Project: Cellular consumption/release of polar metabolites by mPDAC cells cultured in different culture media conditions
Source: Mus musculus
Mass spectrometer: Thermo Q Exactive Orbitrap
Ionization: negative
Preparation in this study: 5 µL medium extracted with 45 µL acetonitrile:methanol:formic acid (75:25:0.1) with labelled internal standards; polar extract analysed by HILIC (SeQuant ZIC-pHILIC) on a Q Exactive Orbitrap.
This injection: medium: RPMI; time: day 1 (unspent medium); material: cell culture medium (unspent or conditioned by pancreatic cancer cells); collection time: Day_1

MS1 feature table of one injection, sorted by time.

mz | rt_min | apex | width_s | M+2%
85.213 | 10.38 | 2.0e4 | 6 | -
121.235 | 10.38 | 1.9e4 | 11 | -
75.477 | 10.38 | 1.8e4 | 31 | -
326.030 | 10.40 | 2.0e5 | 13 | -
347.099 | 10.40 | 1.6e5 | 12 | -
146.041 | 10.40 | 1.4e5 | 12 | -
146.042 | 10.40 | 1.4e5 | 12 | -
521.152 | 10.40 | 6.5e4 | 7 | -
147.044 | 10.40 | 5.6e4 | 14 | -
159.598 | 10.40 | 4.5e4 | 24 | -
137.992 | 10.40 | 4.3e4 | 26 | -
586.765 | 10.40 | 3.5e4 | 11 | -
865.188 | 10.40 | 3.3e4 | 14 | -
192.244 | 10.40 | 2.9e4 | 31 | -
176.458 | 10.40 | 2.8e4 | 12 | -
146.027 | 10.40 | 2.4e4 | 9 | -
384.519 | 10.40 | 2.4e4 | 14 | -
138.058 | 10.40 | 2.3e4 | 7 | -
201.636 | 10.40 | 2.3e4 | 14 | -
330.125 | 10.40 | 2.1e4 | 6 | -
98.940 | 10.40 | 2.0e4 | 13 | -
829.240 | 10.40 | 1.9e4 | 13 | -
73.909 | 10.40 | 1.9e4 | 11 | -
151.072 | 10.42 | 2.0e5 | 13 | -
298.118 | 10.42 | 1.3e5 | 9 | -
151.050 | 10.42 | 1.1e5 | 8 | -
159.542 | 10.42 | 9.3e4 | 17 | -
267.013 | 10.42 | 9.1e4 | 12 | -
151.076 | 10.42 | 8.1e4 | 11 | -
499.169 | 10.42 | 6.4e4 | 9 | -
146.039 | 10.42 | 5.2e4 | 7 | -
152.070 | 10.42 | 5.0e4 | 13 | -
184.063 | 10.42 | 4.5e4 | 61 | -
516.135 | 10.42 | 3.5e4 | 8 | -
111.021 | 10.42 | 3.0e4 | 18 | -
137.025 | 10.42 | 2.9e4 | 20 | -
166.995 | 10.42 | 2.8e4 | 33 | -
384.997 | 10.42 | 2.8e4 | 12 | -
264.922 | 10.42 | 2.4e4 | 55 | -
320.100 | 10.44 | 1.8e5 | 11 | -
342.082 | 10.44 | 7.8e4 | 11 | -
151.037 | 10.44 | 4.9e4 | 12 | -
144.031 | 10.44 | 4.9e4 | 67 | -
151.089 | 10.44 | 4.8e4 | 11 | -
553.867 | 10.44 | 4.7e4 | 7 | -
164.985 | 10.44 | 3.6e4 | 39 | -
494.153 | 10.44 | 3.4e4 | 6 | -
165.601 | 10.44 | 2.6e4 | 12 | -
566.586 | 10.44 | 2.0e4 | 12 | -
189.042 | 10.44 | 2.0e4 | 13 | -
81.552 | 10.44 | 2.0e4 | 15 | -
151.069 | 10.46 | 2.0e5 | 15 | -
269.129 | 10.46 | 1.5e5 | 13 | -
193.046 | 10.46 | 1.5e5 | 12 | -
149.057 | 10.46 | 1.0e5 | 13 | -
168.029 | 10.46 | 9.7e4 | 14 | -
332.181 | 10.46 | 8.9e4 | 11 | -
144.068 | 10.46 | 6.5e4 | 61 | -
250.990 | 10.46 | 6.3e4 | 6 | -
186.042 | 10.46 | 6.0e4 | 13 | -
151.085 | 10.46 | 5.5e4 | 12 | -
151.015 | 10.46 | 4.9e4 | 9 | -
179.107 | 10.46 | 3.8e4 | 6 | -
423.938 | 10.46 | 3.6e4 | 37 | -
188.471 | 10.46 | 2.7e4 | 7 | -
301.904 | 10.46 | 2.7e4 | 14 | -
85.196 | 10.46 | 2.7e4 | 24 | -
136.100 | 10.48 | 1.3e5 | 13 | -
138.048 | 10.48 | 7.7e4 | 4 | -
213.039 | 10.48 | 4.9e4 | 15 | -
340.996 | 10.48 | 4.3e4 | 25 | -
350.359 | 10.48 | 3.5e4 | 28 | -
255.026 | 10.48 | 3.3e4 | 8 | -
188.417 | 10.48 | 2.5e4 | 38 | -
93.007 | 10.48 | 2.5e4 | 25 | -
89.206 | 10.48 | 2.4e4 | 33 | -
126.057 | 10.48 | 1.9e4 | 11 | -
82.637 | 10.48 | 1.8e4 | 27 | -
165.051 | 10.50 | 1.6e5 | 14 | -
121.033 | 10.50 | 1.5e5 | 4 | -
193.066 | 10.50 | 1.3e5 | 17 | -
91.051 | 10.50 | 1.2e5 | 5 | -
256.022 | 10.50 | 1.1e5 | 9 | -
154.052 | 10.50 | 8.7e4 | 11 | -
334.000 | 10.50 | 6.5e4 | 9 | -
255.068 | 10.50 | 5.8e4 | 13 | -
196.054 | 10.50 | 4.0e4 | 13 | -
469.739 | 10.50 | 2.6e4 | 6 | -
173.091 | 10.50 | 2.2e4 | 11 | -
72.690 | 10.50 | 1.8e4 | 15 | -
88.989 | 10.50 | 1.8e4 | 9 | -
310.098 | 10.52 | 1.5e5 | 8 | -
288.116 | 10.52 | 7.2e4 | 7 | -
306.084 | 10.52 | 4.9e4 | 6 | -
146.066 | 10.52 | 4.0e4 | 21 | -
116.036 | 10.52 | 2.2e4 | 12 | -
541.277 | 10.52 | 1.8e4 | 13 | -
332.080 | 10.54 | 4.2e4 | 5 | -
141.020 | 10.54 | 4.0e4 | 18 | -
236.079 | 10.54 | 3.8e4 | 14 | -
123.990 | 10.54 | 3.3e4 | 15 | -
294.399 | 10.54 | 3.1e4 | 28 | -
236.955 | 10.54 | 2.5e4 | 8 | -
98.812 | 10.54 | 2.1e4 | 9 | -
126.021 | 10.54 | 1.8e4 | 13 | -
166.083 | 10.56 | 2.0e5 | 12 | -
74.025 | 10.56 | 4.6e4 | 7 | -
104.055 | 10.56 | 3.9e4 | 46 | -
140.073 | 10.56 | 3.5e4 | 23 | -
312.096 | 10.56 | 2.8e4 | 15 | -
222.064 | 10.56 | 2.6e4 | 11 | -
225.038 | 10.56 | 2.3e4 | 11 | -
104.413 | 10.56 | 2.1e4 | 23 | -
116.085 | 10.56 | 2.1e4 | 15 | -
184.969 | 10.56 | 2.0e4 | 7 | -
74.233 | 10.56 | 1.8e4 | 11 | -
137.042 | 10.58 | 1.8e5 | 14 | -
132.036 | 10.58 | 1.4e5 | 13 | -
136.035 | 10.58 | 8.8e4 | 13 | -
136.086 | 10.58 | 5.5e4 | 14 | -
753.666 | 10.58 | 3.1e4 | 25 | -
140.244 | 10.58 | 2.9e4 | 12 | -
224.280 | 10.58 | 2.3e4 | 10 | -
111.010 | 10.58 | 2.3e4 | 20 | -
88.041 | 10.60 | 1.6e5 | 13 | -
114.020 | 10.60 | 7.5e4 | 18 | -
424.021 | 10.60 | 5.2e4 | 10 | -
335.028 | 10.60 | 4.7e4 | 12 | -
142.052 | 10.60 | 4.5e4 | 23 | -
292.202 | 10.60 | 2.7e4 | 17 | -
162.539 | 10.60 | 2.7e4 | 35 | -
159.482 | 10.60 | 2.5e4 | 23 | -
94.773 | 10.60 | 2.2e4 | 34 | -
119.313 | 10.60 | 1.9e4 | 88 | -
86.021 | 10.60 | 1.8e4 | 20 | -
115.004 | 10.62 | 1.5e5 | 14 | -
436.059 | 10.62 | 1.1e5 | 11 | -
173.010 | 10.62 | 1.0e5 | 12 | -
454.113 | 10.62 | 6.6e4 | 8 | -
294.075 | 10.62 | 4.8e4 | 10 | -
209.061 | 10.62 | 4.5e4 | 11 | -
167.059 | 10.62 | 4.4e4 | 15 | -
315.090 | 10.62 | 3.8e4 | 9 | -
157.052 | 10.62 | 3.4e4 | 69 | -
553.834 | 10.62 | 3.3e4 | 6 | -
72.994 | 10.62 | 3.1e4 | 17 | -
265.070 | 10.62 | 2.2e4 | 7 | -
159.067 | 10.62 | 2.2e4 | 7 | -
99.418 | 10.62 | 2.2e4 | 8 | -
476.095 | 10.62 | 2.2e4 | 7 | -
88.788 | 10.62 | 2.0e4 | 8 | -
109.239 | 10.62 | 1.9e4 | 10 | -
87.592 | 10.62 | 1.8e4 | 13 | -
94.328 | 10.62 | 1.7e4 | 14 | -
118.034 | 10.64 | 1.5e5 | 11 | -
269.083 | 10.64 | 1.4e5 | 11 | -
179.031 | 10.64 | 1.2e5 | 12 | -
450.099 | 10.64 | 7.8e4 | 8 | -
317.061 | 10.64 | 6.5e4 | 13 | -
220.028 | 10.64 | 6.2e4 | 14 | -
133.028 | 10.64 | 6.1e4 | 13 | -
335.035 | 10.64 | 4.6e4 | 10 | -
662.406 | 10.64 | 3.6e4 | 36 | -
413.986 | 10.64 | 2.8e4 | 13 | -
609.134 | 10.64 | 2.7e4 | 10 | -
384.526 | 10.64 | 2.5e4 | 20 | -
188.457 | 10.64 | 2.5e4 | 10 | -
337.002 | 10.64 | 2.5e4 | 10 | -
320.557 | 10.64 | 2.2e4 | 32 | -
165.601 | 10.64 | 2.1e4 | 14 | -
93.443 | 10.64 | 1.8e4 | 13 | -
136.059 | 10.66 | 1.3e5 | 11 | -
132.038 | 10.66 | 5.7e4 | 15 | -
124.041 | 10.66 | 5.7e4 | 68 | -
307.995 | 10.66 | 5.3e4 | 19 | -
287.052 | 10.66 | 4.8e4 | 13 | -
132.045 | 10.66 | 4.3e4 | 7 | -
132.016 | 10.66 | 4.1e4 | 12 | -
235.971 | 10.66 | 4.0e4 | 12 | -
339.043 | 10.66 | 3.7e4 | 13 | -
116.026 | 10.66 | 3.4e4 | 17 | -
313.047 | 10.66 | 2.9e4 | 15 | -
865.195 | 10.66 | 2.6e4 | 10 | -
85.186 | 10.66 | 2.3e4 | 11 | -
154.013 | 10.68 | 9.6e4 | 15 | -
136.060 | 10.68 | 9.2e4 | 11 | -
136.063 | 10.68 | 9.1e4 | 8 | -
123.038 | 10.68 | 7.0e4 | 11 | -
137.051 | 10.68 | 5.2e4 | 13 | -
465.966 | 10.68 | 4.2e4 | 23 | -
197.041 | 10.68 | 3.7e4 | 32 | -
94.972 | 10.68 | 3.2e4 | 23 | -
134.866 | 10.68 | 2.9e4 | 31 | -
245.159 | 10.68 | 2.3e4 | 13 | -
211.732 | 10.68 | 2.2e4 | 23 | -
149.317 | 10.68 | 2.1e4 | 10 | -
312.008 | 10.70 | 1.1e5 | 20 | -
136.031 | 10.70 | 1.0e5 | 17 | -
383.976 | 10.70 | 8.9e4 | 18 | -
198.020 | 10.70 | 7.4e4 | 19 | -
94.989 | 10.70 | 4.4e4 | 19 | -
369.979 | 10.70 | 3.6e4 | 23 | -
320.997 | 10.70 | 3.3e4 | 11 | -
132.019 | 10.70 | 2.8e4 | 6 | -
146.083 | 10.70 | 2.6e4 | 22 | -
143.109 | 10.70 | 2.5e4 | 67 | -
127.062 | 10.70 | 2.2e4 | 13 | -
74.224 | 10.70 | 2.1e4 | 17 | -
271.374 | 10.70 | 2.0e4 | 7 | -
198.956 | 10.72 | 1.8e5 | 77 | -
353.152 | 10.72 | 7.8e4 | 16 | -
117.058 | 10.72 | 5.5e4 | 8 | -
196.039 | 10.72 | 5.3e4 | 16 | -
236.046 | 10.72 | 3.9e4 | 10 | -
290.090 | 10.72 | 3.7e4 | 14 | -
295.000 | 10.72 | 3.7e4 | 12 | -
490.203 | 10.72 | 3.2e4 | 8 | -
115.603 | 10.72 | 2.0e4 | 19 | -
127.898 | 10.72 | 2.0e4 | 39 | -
311.011 | 10.74 | 1.8e5 | 19 | -
195.907 | 10.74 | 7.2e4 | 32 | -
128.046 | 10.74 | 5.8e4 | 11 | -
309.008 | 10.74 | 5.1e4 | 14 | -
362.999 | 10.74 | 3.5e4 | 6 | -
171.068 | 10.74 | 2.6e4 | 24 | -
166.016 | 10.76 | 7.6e4 | 11 | -
132.924 | 10.76 | 7.4e4 | 32 | -
263.992 | 10.76 | 4.0e4 | 14 | -
81.046 | 10.76 | 3.1e4 | 19 | -
194.006 | 10.76 | 2.6e4 | 14 | -
123.990 | 10.76 | 2.4e4 | 29 | -
137.988 | 10.76 | 2.3e4 | 33 | -
103.016 | 10.76 | 1.9e4 | 19 | -
118.042 | 10.78 | 2.0e5 | 18 | -
293.178 | 10.78 | 5.7e4 | 31 | -
385.043 | 10.78 | 3.5e4 | 10 | -
73.049 | 10.78 | 2.7e4 | 16 | -
183.050 | 10.80 | 1.4e5 | 11 | -
432.991 | 10.80 | 1.0e5 | 12 | -
277.966 | 10.80 | 5.1e4 | 31 | -
307.102 | 10.80 | 4.3e4 | 11 | -
332.061 | 10.80 | 2.6e4 | 11 | -
179.040 | 10.80 | 2.1e4 | 7 | -
257.926 | 10.80 | 2.0e4 | 10 | -
281.141 | 10.80 | 1.8e4 | 11 | -
623.138 | 10.82 | 1.3e5 | 14 | -
320.014 | 10.82 | 4.7e4 | 22 | -
334.000 | 10.82 | 3.0e4 | 10 | -
341.111 | 10.82 | 2.7e4 | 22 | -
183.062 | 10.82 | 2.4e4 | 13 | -
159.067 | 10.82 | 2.4e4 | 19 | -
120.249 | 10.82 | 2.1e4 | 7 | -
130.958 | 10.82 | 1.9e4 | 20 | -
668.177 | 10.82 | 1.9e4 | 10 | -
175.063 | 10.82 | 1.8e4 | 16 | -
303.016 | 10.82 | 1.7e4 | 6 | -
175.026 | 10.84 | 1.1e5 | 14 | -
96.985 | 10.84 | 1.1e5 | 103 | -
278.002 | 10.84 | 6.8e4 | 16 | -
181.053 | 10.84 | 6.5e4 | 8 | -
151.044 | 10.84 | 6.2e4 | 6 | -
285.021 | 10.84 | 4.4e4 | 12 | -
210.093 | 10.84 | 3.3e4 | 10 | -
199.956 | 10.84 | 3.0e4 | 35 | -
645.119 | 10.84 | 2.6e4 | 16 | -
275.937 | 10.84 | 1.9e4 | 23 | -
325.030 | 10.86 | 1.6e5 | 24 | -
134.037 | 10.86 | 9.5e4 | 12 | -
326.014 | 10.86 | 6.0e4 | 12 | -
298.916 | 10.86 | 5.3e4 | 20 | -
233.976 | 10.86 | 2.3e4 | 31 | -
137.025 | 10.86 | 2.2e4 | 29 | -
160.951 | 10.86 | 2.2e4 | 8 | -
78.967 | 10.86 | 1.9e4 | 17 | -
159.596 | 10.86 | 1.9e4 | 25 | -
180.062 | 10.88 | 1.9e5 | 14 | -
188.941 | 10.88 | 7.8e4 | 22 | -
197.959 | 10.88 | 5.0e4 | 36 | -
184.969 | 10.88 | 4.4e4 | 26 | -
300.979 | 10.88 | 3.5e4 | 19 | -
354.029 | 10.88 | 3.1e4 | 16 | -
204.915 | 10.88 | 1.9e4 | 16 | -
350.364 | 10.88 | 1.9e4 | 7 | -
241.967 | 10.88 | 1.8e4 | 11 | -
281.013 | 10.90 | 7.2e4 | 16 | -
258.923 | 10.90 | 6.6e4 | 29 | -
94.990 | 10.90 | 4.8e4 | 8 | -
237.952 | 10.90 | 4.3e4 | 19 | -
140.920 | 10.90 | 4.0e4 | 31 | -
162.961 | 10.90 | 3.8e4 | 18 | -
403.008 | 10.90 | 3.3e4 | 19 | -
124.002 | 10.90 | 2.4e4 | 43 | -
143.072 | 10.90 | 2.1e4 | 16 | -
403.992 | 10.90 | 2.1e4 | 11 | -
94.988 | 10.90 | 2.0e4 | 26 | -
222.917 | 10.90 | 2.0e4 | 16 | -
233.926 | 10.92 | 1.5e5 | 18 | -
234.923 | 10.92 | 9.6e4 | 18 | -
166.959 | 10.92 | 6.3e4 | 25 | -
236.955 | 10.92 | 6.1e4 | 19 | -
228.933 | 10.92 | 4.8e4 | 20 | -
319.029 | 10.92 | 2.7e4 | 14 | -
311.904 | 10.94 | 6.6e4 | 17 | -
122.968 | 10.94 | 6.2e4 | 25 | -
155.948 | 10.94 | 6.1e4 | 19 | -
332.862 | 10.94 | 3.8e4 | 25 | -
638.151 | 10.94 | 3.6e4 | 18 | -
287.913 | 10.94 | 3.4e4 | 16 | -
188.094 | 10.94 | 3.0e4 | 31 | -
187.062 | 10.94 | 1.9e4 | 13 | -
116.929 | 10.96 | 1.4e5 | 25 | -
209.936 | 10.96 | 9.3e4 | 19 | 38
336.901 | 10.96 | 6.8e4 | 24 | -
138.049 | 10.96 | 5.5e4 | 11 | -
370.872 | 10.96 | 5.1e4 | 16 | -
115.004 | 10.96 | 5.1e4 | 12 | -
80.917 | 10.96 | 4.1e4 | 35 | -
281.110 | 10.96 | 3.5e4 | 12 | -
320.898 | 10.96 | 3.3e4 | 22 | -
206.952 | 10.96 | 2.9e4 | 12 | -
134.974 | 10.96 | 2.9e4 | 24 | -
196.905 | 10.96 | 2.4e4 | 20 | -
326.030 | 10.96 | 2.1e4 | 19 | -
273.885 | 10.96 | 1.9e4 | 25 | -
350.359 | 10.96 | 1.9e4 | 8 | -
254.884 | 10.98 | 1.8e5 | 29 | -
288.911 | 10.98 | 9.9e4 | 18 | -
292.894 | 10.98 | 9.6e4 | 18 | -
312.901 | 10.98 | 5.7e4 | 17 | -
263.146 | 10.98 | 5.5e4 | 13 | -
78.919 | 10.98 | 4.4e4 | 18 | -
142.918 | 10.98 | 4.2e4 | 42 | -
94.991 | 10.98 | 4.1e4 | 11 | -
364.892 | 10.98 | 3.4e4 | 14 | -
192.913 | 10.98 | 3.2e4 | 19 | -
166.027 | 10.98 | 2.7e4 | 30 | -
220.938 | 10.98 | 2.6e4 | 22 | -
398.876 | 10.98 | 2.4e4 | 17 | -
139.977 | 10.98 | 2.3e4 | 27 | -
391.911 | 10.98 | 2.2e4 | 17 | -
293.893 | 10.98 | 2.2e4 | 13 | -
305.014 | 10.98 | 2.1e4 | 14 | -
253.885 | 10.98 | 2.1e4 | 28 | -
127.949 | 10.98 | 2.1e4 | 18 | -
423.941 | 10.98 | 2.0e4 | 26 | -
294.906 | 10.98 | 1.9e4 | 11 | -
178.052 | 11.00 | 1.3e5 | 11 | -
272.885 | 11.00 | 8.8e4 | 43 | -
298.095 | 11.00 | 5.0e4 | 13 | -
314.933 | 11.00 | 3.1e4 | 14 | -
94.994 | 11.00 | 3.0e4 | 10 | -
215.034 | 11.00 | 2.8e4 | 19 | -
212.930 | 11.00 | 2.5e4 | 16 | -
292.202 | 11.00 | 2.3e4 | 41 | -
553.819 | 11.00 | 2.2e4 | 10 | -
297.919 | 11.00 | 2.1e4 | 18 | -
74.025 | 11.00 | 2.1e4 | 17 | -
313.933 | 11.02 | 1.5e5 | 19 | -
172.952 | 11.02 | 6.1e4 | 13 | -
136.938 | 11.02 | 3.0e4 | 19 | -
501.025 | 11.02 | 2.9e4 | 7 | -
358.883 | 11.02 | 2.3e4 | 17 | -
753.660 | 11.02 | 1.9e4 | 8 | -
342.993 | 11.02 | 1.9e4 | 7 | -
337.901 | 11.02 | 1.8e4 | 13 | -
261.000 | 11.04 | 2.1e5 | 11 | -
276.934 | 11.04 | 7.7e4 | 29 | -
286.164 | 11.04 | 7.0e4 | 12 | -
300.993 | 11.04 | 5.1e4 | 11 | -
151.986 | 11.04 | 4.3e4 | 13 | -
406.905 | 11.04 | 2.8e4 | 19 | -
268.903 | 11.04 | 2.6e4 | 18 | -
544.989 | 11.04 | 2.6e4 | 8 | -
138.020 | 11.04 | 2.2e4 | 11 | -
361.091 | 11.04 | 1.9e4 | 10 | -
523.008 | 11.04 | 1.8e4 | 7 | -
120.013 | 11.06 | 1.4e5 | 10 | -
156.945 | 11.06 | 4.8e4 | 22 | -
366.965 | 11.06 | 3.9e4 | 10 | -
344.983 | 11.06 | 3.2e4 | 7 | -
315.930 | 11.06 | 2.9e4 | 5 | -
135.031 | 11.06 | 2.8e4 | 26 | -
227.130 | 11.06 | 2.0e4 | 23 | -
412.985 | 11.08 | 8.0e4 | 10 | -
490.963 | 11.08 | 4.9e4 | 8 | -
189.078 | 11.08 | 3.0e4 | 23 | -
249.029 | 11.08 | 2.9e4 | 7 | -
330.864 | 11.08 | 2.9e4 | 29 | -
86.025 | 11.08 | 2.7e4 | 47 | -
241.107 | 11.08 | 2.2e4 | 7 | -
274.882 | 11.08 | 2.1e4 | 22 | -
185.078 | 11.08 | 2.0e4 | 12 | -
499.153 | 11.08 | 2.0e4 | 6 | -
294.891 | 11.08 | 1.9e4 | 10 | -
242.105 | 11.08 | 1.9e4 | 20 | -
134.962 | 11.08 | 1.8e4 | 12 | -
401.977 | 11.10 | 1.7e5 | 6 | -
252.886 | 11.10 | 1.5e5 | 31 | -
145.015 | 11.10 | 1.4e5 | 10 | -
160.026 | 11.10 | 9.5e4 | 10 | -
